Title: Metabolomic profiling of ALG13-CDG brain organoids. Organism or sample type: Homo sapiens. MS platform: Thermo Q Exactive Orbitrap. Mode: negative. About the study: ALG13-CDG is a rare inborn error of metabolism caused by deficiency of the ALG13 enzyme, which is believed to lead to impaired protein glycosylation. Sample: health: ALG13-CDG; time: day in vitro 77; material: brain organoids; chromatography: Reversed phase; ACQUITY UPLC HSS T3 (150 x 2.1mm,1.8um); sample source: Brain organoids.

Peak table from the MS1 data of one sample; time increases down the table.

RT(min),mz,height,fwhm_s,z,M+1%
0.93,343.036,1.4e7,3,1,23
0.93,202.027,9.7e6,3,1,1
0.93,377.985,5.4e6,3,-,-
0.93,359.014,4.8e6,3,1,9
0.93,335.974,3.5e6,3,1,6
0.93,329.021,2.9e6,3,1,21
0.93,301.026,2.8e6,3,1,22
0.93,485.049,1.3e6,2,1,39
0.93,174.002,1.2e6,4,1,9
0.93,501.027,9.4e5,3,1,33
0.93,519.998,7.2e5,2,1,51
0.93,344.998,7.1e5,3,-,-
0.93,374.992,7.0e5,3,-,-
0.93,188.005,6.0e5,4,-,-
0.93,189.980,5.9e5,4,-,-
0.93,287.011,5.9e5,3,-,-
0.94,459.988,5.5e5,2,-,-
0.95,317.976,5.9e6,3,1,7
0.95,299.006,4.8e6,3,1,9
0.95,507.044,2.9e6,2,1,30
0.95,269.013,2.9e6,3,-,-
0.95,316.978,2.2e6,3,-,-
0.95,425.040,1.8e6,3,1,31
0.95,589.047,1.4e6,2,-,-
0.95,441.018,1.2e6,3,-,-
0.95,541.992,1.1e6,2,-,-
0.95,523.020,1.0e6,2,-,-
0.95,318.974,6.8e5,3,-,-
0.95,72.009,6.5e5,20,-,-
0.95,383.029,5.8e5,2,-,-
0.95,303.961,5.6e5,2,-,-
0.96,365.031,1.7e7,3,1,11
0.96,481.983,4.6e6,3,1,9
0.96,399.980,3.2e6,3,1,11
0.96,284.029,2.5e6,3,1,29
0.96,381.009,1.8e6,2,-,-
0.96,433.019,1.7e6,2,-,-
0.96,351.015,1.5e6,2,-,-
0.96,480.986,1.1e6,3,-,-
0.96,398.982,1.0e6,3,-,-
